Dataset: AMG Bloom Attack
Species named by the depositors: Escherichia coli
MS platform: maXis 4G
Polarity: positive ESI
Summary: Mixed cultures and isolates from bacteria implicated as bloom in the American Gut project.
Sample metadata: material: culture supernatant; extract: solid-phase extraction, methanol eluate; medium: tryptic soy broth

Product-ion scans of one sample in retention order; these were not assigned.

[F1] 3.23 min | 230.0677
132.040 100
86.056 79
99.034 16
184.084 10
181.010 8
230.067 8
133.042 7

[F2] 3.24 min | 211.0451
211.046 100
154.002 13
86.056 13
98.014 11
183.064 7
110.019 4
126.998 3
202.952 3
138.929 3
138.064 3
162.010 3
191.066 3
148.001 3
139.059 3

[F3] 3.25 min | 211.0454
211.045 100
86.056 11
98.013 6
154.000 5
183.060 4
138.065 4
114.038 3
194.024 3
153.979 2
166.046 2
185.077 2
195.050 2
155.082 2
197.003 2

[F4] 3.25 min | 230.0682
86.057 100
132.041 75
181.012 30
86.041 27
182.942 16
144.997 15
190.026 14
125.010 14
133.954 14
182.016 13
212.995 13
118.030 13
203.026 13
209.997 13

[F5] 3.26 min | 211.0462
211.046 100
86.057 15
183.061 8
98.010 4
114.037 3
153.999 3
138.064 2
157.009 2
99.014 2
99.043 1
87.056 1
182.030 1
177.970 1
135.022 1

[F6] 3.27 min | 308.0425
136.011 100
181.996 90
164.977 36
122.987 17
127.052 10
118.995 9
262.056 7
182.997 6
308.038 6
181.941 6
91.011 6
146.974 5
137.014 4
288.026 4

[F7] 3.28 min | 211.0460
211.046 100
86.055 13
114.036 5
183.070 4
87.058 3
148.006 2
154.003 2
156.917 2
167.036 1
85.059 1
151.958 1
155.090 1
155.069 1
155.997 1

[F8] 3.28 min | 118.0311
118.031 100
105.982 10
76.892 4
96.945 4
103.002 4

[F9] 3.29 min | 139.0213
139.022 100
121.020 54
109.029 17
96.028 15
79.016 9
80.007 9
108.014 8
129.903 6
86.998 5
122.002 4

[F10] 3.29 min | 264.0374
166.009 100
120.025 82
167.014 10
99.034 9
121.029 6

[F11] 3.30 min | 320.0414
165.976 100
256.072 83
191.985 68
287.017 65
116.018 52
219.975 40
314.999 31
210.088 18
102.011 18
120.024 18
74.987 16
148.959 14
220.971 12
165.943 11

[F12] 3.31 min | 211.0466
211.047 100
86.056 19
183.062 12
154.001 7
138.064 7
139.064 7
194.028 5
137.009 5
124.976 4
136.051 4
166.011 3
164.033 3
154.043 3
114.038 2

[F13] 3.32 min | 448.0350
120.025 100
169.001 16
419.998 16
214.983 15
216.000 12
187.983 11
121.026 11
183.009 10
229.052 9
118.030 7
206.022 7
245.015 7
86.057 7
136.016 7

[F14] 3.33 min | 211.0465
211.046 100
86.056 19
114.036 15
183.063 15
138.067 12
98.017 11
154.005 11
150.991 3
186.866 3
81.034 3
194.038 3
155.008 2
127.024 2
141.034 2

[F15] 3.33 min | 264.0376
120.025 100
166.011 69
206.046 10
123.036 9
121.026 8
209.004 8
259.047 7
194.011 7
204.952 7
218.034 7
99.034 7
172.039 7
226.925 6
219.093 6

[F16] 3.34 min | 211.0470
211.049 100
86.058 24
183.064 17
98.013 9
114.040 7
154.003 6
110.021 5
193.020 5
135.041 4
138.064 4
84.915 4
145.010 4
202.002 4
141.037 4

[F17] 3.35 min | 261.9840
261.987 100
136.014 49
120.022 34
107.004 26
166.011 20
122.029 19
247.055 16
121.027 15
171.996 15
98.014 11
255.951 10
147.972 10
148.952 9
146.976 8

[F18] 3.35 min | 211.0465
211.046 100
86.058 13
183.066 8
155.082 7
98.014 5
138.061 5
114.038 3
155.040 2
155.007 2
169.002 2
155.026 2
185.011 2
193.046 1
129.929 1

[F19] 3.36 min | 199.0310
199.031 100
121.018 5
127.998 5
139.014 5
129.011 3
183.000 3
177.979 3
181.993 3
187.013 2
197.059 2
170.072 2
107.007 2
80.012 2
91.014 2

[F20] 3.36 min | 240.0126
198.020 100
86.037 13
155.922 13
96.008 13
199.980 12
178.051 12
125.994 11
95.047 11
144.021 10
180.017 9
138.002 8
218.923 8
228.735 8
208.988 8

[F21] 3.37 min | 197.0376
197.037 100
169.054 12
98.014 9
154.002 4
124.051 3
125.012 3
93.028 2
100.031 2
141.076 2
137.069 2
153.040 2
142.056 2
82.997 2
180.887 2

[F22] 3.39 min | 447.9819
447.983 100
169.001 64
420.003 56
298.986 43
214.983 39
187.982 35
206.021 32
145.997 31
216.002 31
182.005 28
86.055 27
216.998 25
144.016 22
220.990 21

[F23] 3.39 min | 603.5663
230.008 100
344.024 73
154.052 60
136.014 49
583.063 34
217.037 32
342.027 27
455.061 27
182.033 26
155.008 25
227.000 23
212.988 21
86.056 21
245.013 20

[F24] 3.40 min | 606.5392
230.008 100
344.026 60
136.013 54
365.052 30
583.056 28
154.053 21
337.070 18
455.060 16
155.008 15
226.999 14
217.032 14
245.015 14
594.048 14
345.026 13

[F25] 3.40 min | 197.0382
197.038 100
124.055 19
154.008 10
98.016 8
153.974 7
123.036 6
100.027 5
108.019 4
156.006 4
97.998 4
154.854 4
169.018 4
115.901 4
167.989 4

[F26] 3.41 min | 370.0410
273.007 100
300.993 97
177.979 94
229.051 76
205.962 53
274.012 29
183.065 24
86.057 20
159.976 14
206.969 13
178.984 9
187.961 7
230.051 7
211.046 6

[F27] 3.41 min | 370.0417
273.009 100
300.992 78
229.049 68
177.980 52
205.961 43
274.012 23
183.065 20
301.996 14
86.057 13
159.976 10
211.044 9
230.049 7
206.963 6
178.979 6

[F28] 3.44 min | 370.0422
273.010 100
229.050 75
300.993 70
205.964 35
177.980 35
86.056 22
183.063 13
301.994 12
187.952 12
230.055 9
204.981 8
274.009 8
211.051 7
317.980 6

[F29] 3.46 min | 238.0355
178.043 100
238.037 74
148.007 23
136.048 21
179.040 13
109.015 11
179.942 9
125.021 8
137.055 8
193.821 8
198.045 7
222.045 7
79.017 7
174.967 6

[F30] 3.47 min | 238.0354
178.040 100
238.033 92
148.006 22
179.050 14
136.048 13
197.051 13
109.017 12
205.019 12
201.833 7
128.987 7
137.033 7
198.204 6
224.997 6
232.868 6
